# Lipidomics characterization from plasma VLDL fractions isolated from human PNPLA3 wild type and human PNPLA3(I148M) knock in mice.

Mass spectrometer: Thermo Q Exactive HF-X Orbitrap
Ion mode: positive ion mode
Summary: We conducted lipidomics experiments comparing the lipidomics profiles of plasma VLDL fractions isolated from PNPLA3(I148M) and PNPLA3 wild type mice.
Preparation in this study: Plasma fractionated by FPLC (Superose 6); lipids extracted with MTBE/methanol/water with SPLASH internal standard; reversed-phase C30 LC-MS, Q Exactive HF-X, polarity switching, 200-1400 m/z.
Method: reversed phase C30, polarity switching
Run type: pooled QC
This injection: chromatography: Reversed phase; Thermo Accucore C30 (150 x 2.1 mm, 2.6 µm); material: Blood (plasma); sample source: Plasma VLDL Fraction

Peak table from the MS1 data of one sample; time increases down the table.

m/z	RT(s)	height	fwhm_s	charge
353.302	441	1.8e5	5	-
790.686	441	5.1e5	47	-
726.711	441	2.5e5	36	-
731.247	442	4.4e5	6	-
733.245	442	1.9e5	5	-
719.649	442	3.9e5	46	-
711.166	443	3.0e5	7	-
730.245	443	5.4e5	7	-
773.250	443	3.2e5	6	1
725.687	443	3.1e5	42	-
341.109	443	1.8e5	8	-
371.101	443	5.4e5	7	1
415.127	444	2.6e5	6	-
445.119	444	5.3e5	7	1
732.246	444	3.8e5	6	-
679.635	444	2.9e5	45	-
409.311	447	2.2e5	111	-
436.358	448	4.7e5	164	-
700.606	452	4.7e5	41	-
408.308	460	7.1e5	128	-
665.596	460	2.4e5	29	-
470.420	461	2.6e5	13	-
492.402	463	1.9e5	12	-
630.190	466	2.3e5	6	-
423.345	480	2.0e5	67	-
594.207	482	1.9e5	5	1
552.197	489	2.5e5	7	1
419.315	491	2.0e5	62	-
339.345	492	3.7e5	116	-
312.325	496	3.7e5	6	1
360.323	497	4.6e5	49	1
1090.141	499	1.8e5	5	-
729.650	500	4.5e5	53	-
441.297	501	2.4e5	53	-
223.070	504	3.9e5	8	-
213.109	504	2.1e5	238	-
680.280	504	1.8e5	6	-
751.632	505	3.2e5	20	-
730.653	506	2.5e5	28	-
781.229	514	6.6e5	7	1
785.184	514	4.3e5	6	-
800.160	514	3.7e5	7	-
806.261	514	3.2e5	6	1
371.101	514	3.1e5	7	1
849.268	514	1.8e5	6	-
445.120	515	1.8e5	6	-
847.270	515	3.6e5	6	1
801.158	515	2.2e5	7	1
799.160	516	6.7e5	7	-
805.266	516	2.9e5	8	-
818.253	516	2.4e5	7	1
498.288	529	1.8e5	7	-
480.278	529	2.2e5	8	1
755.560	530	3.8e5	7	1
516.426	569	1.9e5	7	-
626.215	576	3.5e5	6	1
466.534	579	3.5e5	6	1
786.631	580	2.6e5	8	1
306.271	589	1.8e5	216	-
921.287	590	2.7e5	6	1
880.280	590	4.1e5	6	1
892.272	591	3.2e5	7	1
395.350	592	3.3e5	98	-
393.338	606	3.9e5	74	-
786.631	607	2.6e5	8	-
745.657	615	3.4e5	52	-
702.651	615	3.3e5	38	-
674.619	617	3.1e5	35	-
660.608	618	1.8e5	37	-
680.578	620	6.3e5	37	1
638.627	620	2.7e5	16	1
637.624	623	5.6e5	35	-
778.538	623	1.8e5	9	-
255.106	627	3.7e5	205	-
780.553	628	6.5e5	9	1
531.407	634	3.1e5	7	-
854.569	638	5.4e5	9	1
760.199	640	6.0e5	6	1
683.608	644	5.1e5	46	-
684.612	646	2.7e5	39	-
214.130	648	2.0e5	215	-
705.590	658	3.2e5	30	-
803.604	658	1.9e5	10	-
243.156	658	1.8e5	228	-
608.465	659	2.4e5	10	1
731.541	661	2.5e5	9	-
730.538	662	5.2e5	11	-
700.234	662	3.6e5	6	-
701.235	662	2.7e5	7	-
702.233	662	2.0e5	5	1
951.281	665	3.8e5	7	-
996.307	665	2.4e5	6	1
952.295	666	4.5e5	6	1
966.290	666	2.5e5	7	1
995.306	666	2.3e5	7	-
493.472	667	6.6e5	292	-
793.557	675	2.0e5	9	1
804.554	676	4.9e5	9	1
792.554	677	4.5e5	8	-
544.457	680	1.8e5	5	-
232.112	681	1.8e5	91	-
809.577	683	1.9e5	12	-
341.266	685	2.0e5	97	-
719.570	688	1.8e5	8	1
876.560	689	5.9e5	7	1
221.139	689	2.4e5	222	-
599.503	689	2.4e5	7	-
243.145	694	2.4e5	210	-
215.079	694	2.0e5	259	-
785.579	694	1.9e5	9	-
252.181	696	1.8e5	216	-
902.575	696	3.9e5	7	1
288.921	699	1.9e5	271	-
852.560	700	1.9e5	7	1
768.554	701	4.2e5	10	-
217.104	703	6.7e5	378	-
769.557	703	2.2e5	9	-
269.172	703	2.1e5	140	-
209.101	705	4.7e5	207	-
832.585	707	2.5e5	12	1
328.254	707	1.9e5	117	-
794.569	711	2.1e5	16	1
231.093	712	2.0e5	131	-
355.281	712	3.8e5	208	1
331.112	714	2.1e5	132	-
276.119	717	2.7e5	617	-
745.557	718	5.2e5	11	-
834.219	718	4.2e5	7	1
533.540	718	1.9e5	96	-
836.218	719	3.3e5	7	1
847.604	721	2.8e5	6	1
255.181	722	2.0e5	75	-
570.547	723	1.8e5	7	-
669.620	723	2.2e5	18	-
223.118	724	1.9e5	237	-
770.569	724	6.2e5	17	-
261.131	724	2.0e5	46	-
399.308	724	1.9e5	9	-
443.334	725	2.4e5	7	-
724.706	725	1.9e5	4	-
771.572	726	3.7e5	21	-
508.582	726	2.3e5	6	-
212.158	726	1.8e5	67	-
787.709	726	2.0e5	7	-
226.951	727	1.9e5	136	-
749.723	727	3.5e5	11	-
723.708	727	2.3e5	8	-
709.691	728	5.5e5	20	-
771.694	728	4.4e5	18	1
754.722	728	3.1e5	18	-
267.218	728	1.9e5	34	-
329.005	728	1.8e5	17	-
722.589	729	2.4e5	12	-
331.172	729	2.2e5	74	-
896.538	729	2.4e5	5	-
753.719	730	5.8e5	14	-
798.720	730	5.2e5	12	1
814.714	730	4.5e5	13	-
725.556	730	4.3e5	12	-
817.559	730	3.4e5	5	-
806.683	730	3.2e5	4	-
750.723	730	2.6e5	25	-
327.008	730	2.3e5	9	-
359.167	730	2.1e5	15	-
243.109	730	2.0e5	19	-
232.112	730	2.0e5	7	-
836.217	730	6.3e5	6	-
785.687	731	2.9e5	6	-
725.724	731	2.3e5	8	-
547.399	731	2.1e5	5	-
317.156	731	1.8e5	22	-
758.713	732	4.0e5	19	-
837.219	732	3.3e5	5	-
815.715	732	3.2e5	11	-
333.187	732	2.1e5	10	-
791.688	732	2.0e5	3	-
710.616	732	4.8e5	16	-
684.611	732	3.7e5	4	-
875.756	732	2.9e5	9	-
800.724	732	2.5e5	14	-
374.302	732	2.2e5	24	-
758.678	732	2.1e5	3	-
203.150	732	1.9e5	4	-
201.894	733	5.9e5	10	-
422.761	733	4.6e5	9	2
755.677	733	4.4e5	10	1
283.175	733	3.2e5	293	-
351.329	733	2.6e5	156	-
826.044	733	2.3e5	3	-
591.564	733	2.3e5	10	-
964.525	733	2.1e5	3	-
780.552	733	2.0e5	9	-
818.059	733	3.5e5	6	-
704.662	733	3.0e5	13	-
366.248	733	2.6e5	12	-
759.716	733	2.5e5	17	-
224.175	733	2.2e5	126	-
466.410	733	1.8e5	3	-
201.888	733	6.4e5	11	-
790.686	733	6.4e5	20	-
